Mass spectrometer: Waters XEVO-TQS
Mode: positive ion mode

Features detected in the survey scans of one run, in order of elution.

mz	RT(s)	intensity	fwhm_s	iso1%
236.339	309	9.3e6	55	-
508.721	309	8.2e6	14	-
509.298	309	8.1e6	12	-
129.011	309	4.7e6	88	-
251.964	309	3.2e6	31	-
295.122	309	3.1e6	20	-
166.026	309	3.1e6	24	-
236.723	309	3.0e6	29	-
236.979	309	2.7e6	10	-
236.019	311	1.4e7	37	-
235.955	311	1.3e7	47	-
236.147	311	1.2e7	73	-
236.083	311	1.2e7	45	-
235.763	311	1.1e7	84	-
193.947	311	6.5e6	80	-
69.194	311	4.0e6	53	-
294.930	311	3.9e6	20	-
217.256	311	3.5e6	98	-
180.179	311	3.5e6	10	-
194.843	311	3.2e6	49	-
56.065	311	2.9e6	20	-
180.051	311	2.7e6	31	-
552.194	313	2.3e7	8	-
552.066	313	2.1e7	6	-
552.450	313	2.1e7	12	-
552.386	313	2.1e7	6	-
552.322	313	2.1e7	8	-
552.130	313	1.9e7	8	-
551.938	313	1.9e7	6	-
552.258	313	1.9e7	12	-
552.002	313	1.8e7	8	-
552.514	313	1.7e7	12	-
552.578	313	1.6e7	6	-
551.874	313	1.5e7	6	-
236.211	313	1.3e7	39	-
235.891	313	1.3e7	37	-
236.275	313	1.2e7	45	-
552.706	313	1.1e7	12	-
553.282	313	1.1e7	12	-
553.603	313	1.0e7	12	-
553.411	313	1.0e7	12	-
553.475	313	1.0e7	12	-
552.770	313	9.9e6	18	-
553.539	313	9.0e6	14	-
553.347	313	8.9e6	6	-
236.403	313	8.5e6	43	-
552.898	313	7.7e6	14	-
552.834	313	7.7e6	12	-
236.467	313	6.8e6	43	-
553.154	313	6.6e6	14	-
73.549	313	5.2e6	49	-
222.251	313	5.0e6	151	-
128.626	313	4.0e6	84	-
129.203	313	3.4e6	143	-
179.154	313	2.9e6	69	-
597.459	315	1.8e7	12	-
177.617	315	7.1e6	96	-
216.936	315	5.1e6	39	-
217.000	315	4.6e6	55	-
146.110	315	4.4e6	20	-
295.250	315	4.2e6	27	-
118.060	315	4.0e6	128	-
195.164	315	3.8e6	41	-
216.744	315	3.5e6	71	-
117.675	315	3.3e6	14	-
199.070	315	3.2e6	16	-
220.778	315	3.1e6	10	-
146.238	315	2.9e6	35	-
295.378	317	2.9e6	14	-
280.331	319	7.2e6	114	-
194.331	319	4.8e6	75	-
69.066	319	4.6e6	243	-
145.918	319	4.4e6	16	-
146.046	319	2.9e6	37	-
239.285	319	2.7e6	33	-
684.337	321	4.6e7	6	-
684.401	321	4.5e7	6	-
684.273	321	4.4e7	6	-
684.465	321	4.4e7	6	-
684.145	321	4.0e7	6	-
683.953	321	3.5e7	6	-
146.622	321	2.4e7	86	-
178.257	321	1.0e7	114	-
279.626	321	5.9e6	126	-
68.746	321	5.7e6	86	-
238.900	321	3.9e6	14	-
254.077	321	3.2e6	14	-
292.945	323	9.8e6	24	-
292.753	323	8.6e6	29	-
194.075	323	6.3e6	77	-
193.819	323	6.0e6	71	-
193.755	323	5.2e6	67	-
117.867	323	4.6e6	100	-
193.691	323	4.3e6	37	-
252.796	323	3.8e6	8	-
239.221	323	3.7e6	39	-
293.201	325	1.0e7	20	-
293.393	325	8.6e6	20	-
293.457	325	8.4e6	31	-
177.745	325	8.2e6	116	-
